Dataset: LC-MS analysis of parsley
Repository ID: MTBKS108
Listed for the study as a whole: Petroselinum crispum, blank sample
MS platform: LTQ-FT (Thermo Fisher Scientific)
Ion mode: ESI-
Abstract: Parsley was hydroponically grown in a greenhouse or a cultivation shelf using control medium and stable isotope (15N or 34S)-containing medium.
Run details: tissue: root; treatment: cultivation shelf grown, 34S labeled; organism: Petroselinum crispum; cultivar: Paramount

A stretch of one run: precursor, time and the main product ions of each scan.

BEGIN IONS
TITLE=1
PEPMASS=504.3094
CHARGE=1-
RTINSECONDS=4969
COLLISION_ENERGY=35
242.171 26
279.287 999
280.283 287
END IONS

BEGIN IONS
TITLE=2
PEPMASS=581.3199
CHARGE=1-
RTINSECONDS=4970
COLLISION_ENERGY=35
247.283 27
249.160 66
252.973 30
279.248 66
286.206 37
302.090 31
325.221 33
355.311 27
439.056 25
454.485 55
474.677 41
504.364 999
520.489 26
527.313 38
530.352 41
535.626 42
563.898 89
566.315 38
END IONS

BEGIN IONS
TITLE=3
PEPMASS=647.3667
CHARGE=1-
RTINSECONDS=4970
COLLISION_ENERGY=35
279.278 90
365.218 15
504.437 999
539.700 12
629.144 14
END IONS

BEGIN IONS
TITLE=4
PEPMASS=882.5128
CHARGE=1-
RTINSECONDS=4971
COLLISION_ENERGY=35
609.590 775
736.201 451
809.892 291
822.155 999
END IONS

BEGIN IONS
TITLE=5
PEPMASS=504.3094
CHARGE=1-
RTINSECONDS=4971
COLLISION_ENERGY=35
242.174 28
279.267 999
280.283 289
END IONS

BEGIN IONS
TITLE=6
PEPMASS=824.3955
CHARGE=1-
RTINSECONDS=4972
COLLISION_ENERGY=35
254.114 431
272.246 224
303.312 135
308.182 999
451.341 96
515.605 134
521.320 90
529.699 100
551.475 349
600.287 92
677.551 181
709.294 129
727.882 120
756.447 116
761.296 127
762.569 228
780.353 189
806.134 541
END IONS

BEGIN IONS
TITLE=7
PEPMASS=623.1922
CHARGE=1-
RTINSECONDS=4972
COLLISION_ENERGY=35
411.154 37
426.190 15
455.257 21
459.191 123
467.376 51
471.331 59
485.170 999
486.285 88
489.278 270
490.113 32
503.280 387
504.340 47
578.262 55
579.340 578
591.308 83
592.446 22
605.300 106
608.415 19
END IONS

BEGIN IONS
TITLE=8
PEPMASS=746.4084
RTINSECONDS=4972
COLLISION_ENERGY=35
413.187 330
423.031 538
454.435 152
464.496 441
476.239 444
504.521 148
546.417 130
566.736 414
608.531 578
632.608 123
661.274 194
682.229 355
690.454 300
700.325 415
702.572 435
728.444 999
END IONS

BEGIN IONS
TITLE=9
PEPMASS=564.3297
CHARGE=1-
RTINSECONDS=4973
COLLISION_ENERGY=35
279.275 25
504.329 999
END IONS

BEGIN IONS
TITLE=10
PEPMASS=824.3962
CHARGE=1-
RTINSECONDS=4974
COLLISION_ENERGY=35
254.257 171
272.147 126
273.290 106
306.299 104
308.226 999
474.252 95
515.482 135
533.422 153
551.408 207
592.488 104
626.456 123
694.863 115
744.467 102
762.717 106
776.931 95
780.634 342
805.486 418
806.575 539
END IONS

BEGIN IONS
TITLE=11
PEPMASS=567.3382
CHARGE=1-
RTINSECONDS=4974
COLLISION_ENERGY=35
505.418 233
506.497 399
507.454 999
END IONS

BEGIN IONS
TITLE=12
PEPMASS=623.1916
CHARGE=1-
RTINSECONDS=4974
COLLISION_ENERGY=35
411.214 57
459.187 122
460.292 20
467.278 37
471.290 58
485.202 999
486.232 96
489.218 248
490.223 32
503.218 296
504.252 69
578.242 39
579.290 531
591.233 71
592.229 28
605.317 84
607.485 23
608.202 20
END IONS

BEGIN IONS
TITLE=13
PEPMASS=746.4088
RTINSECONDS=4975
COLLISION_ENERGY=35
311.980 120
327.327 153
453.937 399
468.908 310
504.381 123
533.168 312
534.821 554
546.598 327
560.953 999
583.065 161
590.564 133
620.680 205
623.627 348
675.509 129
682.040 307
692.835 204
702.791 327
728.271 280
END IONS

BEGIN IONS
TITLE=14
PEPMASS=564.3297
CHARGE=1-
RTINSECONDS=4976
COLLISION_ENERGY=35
279.432 23
504.371 999
END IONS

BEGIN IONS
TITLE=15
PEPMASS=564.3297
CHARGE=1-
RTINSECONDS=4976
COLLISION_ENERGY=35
279.300 19
280.339 14
504.394 450
505.379 999
END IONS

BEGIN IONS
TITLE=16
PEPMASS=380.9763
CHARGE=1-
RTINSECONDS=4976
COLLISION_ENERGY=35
118.896 999
133.948 51
168.975 720
180.924 170
230.934 586
246.984 37
288.138 145
300.318 233
301.148 32
321.327 41
331.195 107
336.235 163
339.274 85
343.068 71
344.270 23
352.333 60
363.294 46
366.339 39
END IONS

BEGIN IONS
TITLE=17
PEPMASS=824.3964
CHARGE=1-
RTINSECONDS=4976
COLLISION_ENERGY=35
254.095 245
272.160 192
290.138 100
307.089 94
308.214 999
532.360 118
569.593 104
572.477 96
642.424 103
744.509 244
745.141 114
770.574 102
779.778 158
780.688 163
787.936 92
788.602 118
805.279 185
806.315 395
END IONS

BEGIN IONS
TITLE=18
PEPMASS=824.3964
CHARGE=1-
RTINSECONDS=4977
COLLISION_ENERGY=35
272.159 137
272.926 36
290.143 76
308.195 999
309.221 109
503.488 56
515.397 68
533.310 56
551.254 98
642.308 54
661.438 46
696.640 44
771.270 77
780.359 152
781.504 65
788.334 147
806.437 176
807.363 130
END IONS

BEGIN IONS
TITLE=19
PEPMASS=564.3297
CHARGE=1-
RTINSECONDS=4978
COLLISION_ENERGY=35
279.254 22
504.336 999
END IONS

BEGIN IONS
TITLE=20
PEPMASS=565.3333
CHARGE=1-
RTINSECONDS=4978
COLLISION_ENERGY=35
279.426 14
280.283 14
504.379 552
505.347 999
END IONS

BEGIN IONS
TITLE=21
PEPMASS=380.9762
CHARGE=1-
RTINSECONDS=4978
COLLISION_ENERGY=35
118.920 921
134.022 90
168.952 970
170.056 82
181.035 172
185.215 45
201.124 38
231.039 999
254.983 61
281.101 153
300.375 445
307.887 38
321.147 186
337.366 94
338.945 144
348.232 68
362.315 152
363.445 318
END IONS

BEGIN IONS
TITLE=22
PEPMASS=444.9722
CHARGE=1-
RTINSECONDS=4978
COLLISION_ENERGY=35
381.046 999
END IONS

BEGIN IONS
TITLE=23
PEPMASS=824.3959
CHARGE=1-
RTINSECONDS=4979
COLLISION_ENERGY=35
254.107 142
272.183 124
290.220 75
308.151 999
309.178 32
515.338 40
533.411 92
551.594 30
590.256 46
608.517 40
670.281 32
695.568 42
762.550 32
780.388 92
781.417 34
788.549 39
806.495 143
807.275 75
END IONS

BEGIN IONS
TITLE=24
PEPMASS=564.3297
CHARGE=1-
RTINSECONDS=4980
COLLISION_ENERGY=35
279.255 20
280.406 21
504.377 998
505.354 999
END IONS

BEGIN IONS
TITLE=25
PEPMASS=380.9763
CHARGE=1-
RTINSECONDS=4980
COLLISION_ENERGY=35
118.939 691
169.024 999
181.008 79
204.996 53
230.942 917
239.257 48
287.176 57
289.196 75
296.177 41
300.279 352
300.994 58
305.274 46
320.955 42
331.078 92
336.232 96
337.375 135
362.436 163
363.355 96
END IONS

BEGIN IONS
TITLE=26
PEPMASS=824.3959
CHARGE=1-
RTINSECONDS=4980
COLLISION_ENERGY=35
254.059 64
272.271 97
290.142 91
308.199 999
471.467 66
515.472 70
516.602 35
533.502 70
544.242 41
546.459 43
551.348 61
590.275 54
620.394 56
683.297 41
695.263 37
780.461 150
806.434 262
807.326 39
END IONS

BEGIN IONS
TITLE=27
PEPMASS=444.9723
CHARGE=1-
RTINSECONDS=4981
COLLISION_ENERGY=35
381.088 999
END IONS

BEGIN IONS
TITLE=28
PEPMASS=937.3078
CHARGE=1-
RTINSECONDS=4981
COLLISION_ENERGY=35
311.086 13
313.126 109
433.226 51
461.354 23
473.287 25
475.105 42
487.293 10
503.222 613
505.008 75
553.239 28
581.129 19
625.212 639
653.210 16
679.243 15
745.294 55
773.306 104
799.312 146
817.130 999
END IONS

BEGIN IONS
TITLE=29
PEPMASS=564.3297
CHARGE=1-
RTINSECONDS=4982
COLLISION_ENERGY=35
279.292 13
280.314 12
504.431 90
505.551 301
506.370 999
END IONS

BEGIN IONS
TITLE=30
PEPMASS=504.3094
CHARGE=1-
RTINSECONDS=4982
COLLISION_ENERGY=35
242.163 18
279.268 999
END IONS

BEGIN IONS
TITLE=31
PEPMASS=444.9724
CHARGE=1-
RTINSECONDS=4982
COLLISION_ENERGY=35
381.055 999
END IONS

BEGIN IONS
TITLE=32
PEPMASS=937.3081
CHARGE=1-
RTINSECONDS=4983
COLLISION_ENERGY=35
313.168 109
433.348 23
461.303 45
475.142 41
503.309 635
504.989 62
553.297 22
581.366 26
623.473 22
625.276 635
653.142 23
679.233 17
745.300 77
773.277 44
799.278 276
817.126 999
817.775 16
868.150 17
END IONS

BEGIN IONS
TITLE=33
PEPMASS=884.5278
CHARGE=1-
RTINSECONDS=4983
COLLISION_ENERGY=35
272.275 391
329.199 730
363.757 999
391.919 517
409.379 525
430.105 598
433.219 208
575.511 591
627.329 780
628.371 350
666.490 369
701.486 560
722.415 145
780.872 307
784.793 557
823.639 340
840.673 397
865.942 891
END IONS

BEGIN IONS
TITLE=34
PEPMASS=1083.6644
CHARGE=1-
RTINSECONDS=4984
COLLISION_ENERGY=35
513.253 562
751.893 670
905.904 335
948.978 999
953.769 379
962.983 770
966.849 996
1053.659 806
1065.581 349
END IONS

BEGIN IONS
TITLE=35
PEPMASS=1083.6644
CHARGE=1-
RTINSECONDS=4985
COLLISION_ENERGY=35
891.147 638
919.144 417
947.612 322
956.742 364
1006.152 609
1024.186 999
1052.191 733
END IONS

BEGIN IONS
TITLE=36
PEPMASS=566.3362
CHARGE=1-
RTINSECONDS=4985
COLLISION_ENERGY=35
280.262 10
281.339 11
504.341 93
505.470 525
506.341 999
END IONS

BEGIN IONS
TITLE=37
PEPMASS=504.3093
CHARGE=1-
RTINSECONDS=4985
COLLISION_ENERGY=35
242.166 24
279.257 999
END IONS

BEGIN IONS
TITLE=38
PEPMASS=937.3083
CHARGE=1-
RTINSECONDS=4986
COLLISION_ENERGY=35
281.337 12
311.263 15
313.245 127
429.237 13
433.250 28
461.269 26
475.030 50
487.324 20
488.208 19
503.224 527
505.078 81
625.201 497
653.129 15
745.193 44
773.224 81
797.702 17
799.197 850
817.271 999
END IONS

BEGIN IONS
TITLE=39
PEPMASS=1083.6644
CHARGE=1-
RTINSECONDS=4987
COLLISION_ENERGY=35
367.296 152
563.281 291
564.052 143
705.933 459
804.355 272
811.017 241
945.798 643
1023.458 383
1027.842 999
1060.906 404
1065.104 261
END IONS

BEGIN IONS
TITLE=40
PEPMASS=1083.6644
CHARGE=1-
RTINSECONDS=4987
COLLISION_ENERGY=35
443.944 216
504.474 217
521.546 604
564.415 712
581.651 184
681.198 593
759.296 270
846.312 254
989.208 999
1052.648 255
1065.988 748
END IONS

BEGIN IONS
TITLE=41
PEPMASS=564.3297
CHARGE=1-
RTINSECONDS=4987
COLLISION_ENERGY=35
281.253 14
504.333 82
505.353 257
506.403 999
END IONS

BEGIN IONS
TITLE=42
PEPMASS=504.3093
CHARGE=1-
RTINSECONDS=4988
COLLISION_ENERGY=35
242.196 16
279.261 999
END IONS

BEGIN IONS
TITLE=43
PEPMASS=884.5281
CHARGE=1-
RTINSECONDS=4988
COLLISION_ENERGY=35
308.191 170
329.372 999
507.266 869
571.766 237
584.335 393
604.523 344
627.190 158
664.633 217
721.250 482
734.186 66
747.876 113
824.242 216
833.152 430
837.601 270
848.023 400
852.844 407
862.225 563
866.762 290
END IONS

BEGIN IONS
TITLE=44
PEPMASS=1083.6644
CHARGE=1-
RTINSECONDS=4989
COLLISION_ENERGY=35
551.832 182
564.486 231
775.420 370
801.108 102
906.059 442
1030.976 999
1038.014 99
1065.443 488
END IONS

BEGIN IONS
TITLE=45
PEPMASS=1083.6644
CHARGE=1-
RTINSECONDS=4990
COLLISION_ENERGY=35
307.228 999
546.410 338
563.299 578
563.980 188
590.346 149
671.552 100
756.314 280
920.513 219
927.135 468
946.406 163
1024.875 385
1030.885 724
1052.380 266
END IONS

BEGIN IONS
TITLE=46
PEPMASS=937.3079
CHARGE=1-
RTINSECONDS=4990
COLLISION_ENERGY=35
488.307 11
503.255 112
504.404 36
625.182 102
626.197 41
679.048 11
745.317 15
773.283 19
799.221 999
800.342 360
817.160 175
818.242 90
END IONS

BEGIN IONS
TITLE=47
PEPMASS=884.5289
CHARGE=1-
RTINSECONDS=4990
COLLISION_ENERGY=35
329.278 969
367.357 215
433.203 237
502.503 300
553.371 164
594.489 526
598.367 113
603.429 999
624.612 192
627.403 824
628.781 568
722.633 439
795.634 186
823.170 333
840.404 174
851.665 211
865.305 201
866.395 358
END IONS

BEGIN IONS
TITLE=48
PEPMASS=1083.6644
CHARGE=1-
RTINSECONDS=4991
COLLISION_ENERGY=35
437.455 231
563.535 327
643.786 88
825.359 251
871.443 277
920.354 487
945.715 94
947.291 441
990.262 999
1053.610 487
END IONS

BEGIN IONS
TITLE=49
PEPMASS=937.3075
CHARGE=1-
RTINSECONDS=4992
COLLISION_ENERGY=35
313.278 16
475.164 13
503.216 77
504.239 51
607.080 11
608.273 10
625.230 79
626.176 39
679.111 13
680.166 20
799.231 833
800.252 999
817.288 102
818.346 59
END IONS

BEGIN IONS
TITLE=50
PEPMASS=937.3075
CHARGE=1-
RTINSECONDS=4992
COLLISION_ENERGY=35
391.272 16
489.343 16
503.275 37
504.247 47
505.347 16
608.316 14
613.651 11
625.575 19
626.318 24
627.235 14
637.110 17
799.225 66
800.250 494
801.230 999
801.855 16
818.163 53
819.127 49
831.133 21
END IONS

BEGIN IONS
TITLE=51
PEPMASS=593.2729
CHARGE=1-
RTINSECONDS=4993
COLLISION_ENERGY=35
223.044 217
240.992 501
277.069 69
299.166 44
315.175 999
333.182 74
373.228 12
409.339 13
430.962 14
483.324 17
487.516 14
513.035 15
537.411 34
549.530 20
557.236 53
571.329 15
577.516 15
583.479 36
END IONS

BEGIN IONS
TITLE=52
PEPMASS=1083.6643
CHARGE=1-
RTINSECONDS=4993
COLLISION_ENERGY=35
343.190 78
504.260 128
508.228 40
947.815 227
979.787 59
989.205 260
990.212 999
1021.406 111
1025.605 371
1068.082 111
END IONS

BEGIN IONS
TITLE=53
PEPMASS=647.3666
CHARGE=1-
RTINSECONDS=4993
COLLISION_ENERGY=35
195.025 13
283.995 29
330.322 14
459.429 28
500.143 16
504.451 999
518.617 18
583.397 13
585.847 21
588.193 20
591.397 14
603.544 42
609.695 29
611.420 25
619.201 11
621.848 20
628.908 45
630.361 47
END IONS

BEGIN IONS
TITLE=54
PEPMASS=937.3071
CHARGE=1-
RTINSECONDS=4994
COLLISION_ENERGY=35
503.263 12
679.258 12
799.250 999
800.338 71
817.171 18
END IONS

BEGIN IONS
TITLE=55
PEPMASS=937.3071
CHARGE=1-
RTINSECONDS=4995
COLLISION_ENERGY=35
503.469 13
607.228 12
608.441 18
626.286 40
799.244 101
800.238 423
801.294 999
818.216 16
819.390 12
851.263 10
920.405 14
END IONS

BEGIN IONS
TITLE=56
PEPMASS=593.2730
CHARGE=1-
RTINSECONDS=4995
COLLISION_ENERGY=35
171.187 42
223.094 283
241.128 514
259.188 37
277.264 381
299.264 60
315.163 999
333.270 73
473.535 18
495.603 47
501.506 21
512.018 23
530.437 18
546.808 24
547.705 16
575.311 19
577.864 46
578.546 41
END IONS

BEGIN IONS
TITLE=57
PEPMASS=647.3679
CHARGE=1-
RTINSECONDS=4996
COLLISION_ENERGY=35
279.326 125
307.370 19
405.125 26
504.390 999
526.997 17
555.085 14
563.170 14
583.122 15
587.446 30
593.755 19
600.963 44
603.479 49
611.208 43
616.010 29
629.246 106
632.815 27
633.583 29
645.430 13
END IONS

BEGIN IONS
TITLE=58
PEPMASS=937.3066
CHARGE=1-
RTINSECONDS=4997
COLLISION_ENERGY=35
474.328 11
503.365 11
504.260 14
505.191 11
607.153 11
608.420 22
625.220 11
627.129 12
681.009 12
750.979 19
774.846 10
799.459 233
800.289 967
801.270 999
802.129 12
818.086 26
819.176 15
END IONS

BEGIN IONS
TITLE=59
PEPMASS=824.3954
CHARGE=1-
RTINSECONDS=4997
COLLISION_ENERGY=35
272.116 135
308.152 608
353.165 129
415.363 116
503.250 146
515.627 100
556.499 146
558.548 139
587.503 119
588.170 125
626.215 97
648.506 145
779.147 169
780.515 363
787.645 227
788.496 287
805.479 138
806.430 999
END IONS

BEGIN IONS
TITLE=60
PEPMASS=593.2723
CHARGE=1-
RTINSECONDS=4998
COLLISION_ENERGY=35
178.977 82
223.141 431
241.091 617
277.311 316
285.245 49
298.966 209
315.141 999
333.108 150
454.426 30
458.135 24
460.451 32
473.188 24
487.516 27
530.548 37
547.518 100
557.166 193
575.365 111
577.459 61
END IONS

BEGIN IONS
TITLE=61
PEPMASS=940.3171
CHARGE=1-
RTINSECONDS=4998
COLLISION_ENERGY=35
374.389 10
606.953 22
608.152 51
626.208 16
626.983 18
630.302 19
664.509 14
681.760 26
799.202 14
800.186 215
801.144 491
802.289 999
803.027 27
821.170 13
870.997 24
894.113 13
END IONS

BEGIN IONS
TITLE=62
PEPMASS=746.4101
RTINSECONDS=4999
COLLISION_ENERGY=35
297.096 99
402.317 72
415.098 443
434.468 196
483.760 413
504.333 320
508.881 100
558.417 70
584.689 277
626.038 400
650.057 159
660.171 188
670.462 158
673.125 999
681.114 152
687.717 82
702.387 733
727.718 272
END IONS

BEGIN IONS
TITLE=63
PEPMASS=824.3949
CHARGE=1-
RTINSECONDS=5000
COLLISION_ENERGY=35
254.240 155
272.069 374
308.147 999
494.422 183
530.551 332
571.168 150
572.696 176
623.934 192
662.217 162
744.314 234
761.850 160
764.406 164
778.139 175
780.591 356
788.741 244
793.406 214
802.314 200
806.684 512
END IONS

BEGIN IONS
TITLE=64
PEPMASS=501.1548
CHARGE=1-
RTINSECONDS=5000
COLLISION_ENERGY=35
381.091 999
END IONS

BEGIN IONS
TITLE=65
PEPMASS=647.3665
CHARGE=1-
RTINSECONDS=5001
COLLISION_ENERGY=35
279.325 212
351.374 26
449.167 83
474.458 24
477.221 20
479.058 32
504.287 999
517.395 35
527.222 26
545.714 70
561.312 56
563.125 53
575.696 24
589.560 62
599.336 23
602.924 47
603.719 37
629.697 142
END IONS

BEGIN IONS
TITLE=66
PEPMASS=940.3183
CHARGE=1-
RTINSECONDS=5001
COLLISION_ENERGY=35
308.132 15
487.450 21
606.224 16
609.211 21
629.554 14
680.284 36
685.185 23
774.326 23
800.243 49
801.404 623
802.356 999
820.283 17
879.227 14
916.581 17
917.858 76
921.943 20
922.757 14
924.026 36
END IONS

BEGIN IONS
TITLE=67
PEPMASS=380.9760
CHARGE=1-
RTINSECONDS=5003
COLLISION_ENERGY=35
118.959 192
120.076 27
168.960 93
180.896 28
200.838 27
217.128 999
230.895 203
260.966 316
300.257 303
301.212 63
308.149 30
313.246 27
321.253 40
337.257 356
339.209 30
348.257 53
361.227 42
363.110 68
END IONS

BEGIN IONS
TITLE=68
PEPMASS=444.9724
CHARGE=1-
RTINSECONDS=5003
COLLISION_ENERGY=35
316.083 19
381.071 999
END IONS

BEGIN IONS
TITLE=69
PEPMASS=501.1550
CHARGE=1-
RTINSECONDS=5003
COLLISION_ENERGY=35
217.060 10
381.105 999
END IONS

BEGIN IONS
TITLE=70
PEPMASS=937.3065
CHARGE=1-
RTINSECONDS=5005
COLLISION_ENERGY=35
487.265 14
607.167 15
679.192 15
799.226 999
817.271 11
867.599 12
END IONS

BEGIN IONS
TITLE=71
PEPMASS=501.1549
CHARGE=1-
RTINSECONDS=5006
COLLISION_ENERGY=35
381.099 999
END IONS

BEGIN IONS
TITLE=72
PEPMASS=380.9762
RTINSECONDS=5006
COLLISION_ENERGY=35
118.866 81
134.038 24
143.047 22
168.927 74
217.034 999
231.080 86
261.079 259
288.315 27
300.338 97
301.308 49
313.072 13
321.251 18
331.183 11
335.144 11
337.148 337
339.344 20
349.718 18
363.294 26
END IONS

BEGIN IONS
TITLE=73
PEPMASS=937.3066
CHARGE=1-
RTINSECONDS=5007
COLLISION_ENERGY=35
487.232 32
503.142 11
607.376 19
798.716 61
799.344 999
817.166 11
END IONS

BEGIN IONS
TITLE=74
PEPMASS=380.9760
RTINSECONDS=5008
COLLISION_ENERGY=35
118.938 48
143.098 14
168.960 71
217.093 999
231.009 44
261.031 177
288.248 18
300.277 98
301.345 20
331.087 17
337.122 395
344.264 12
348.244 45
349.432 13
358.189 21
363.170 29
END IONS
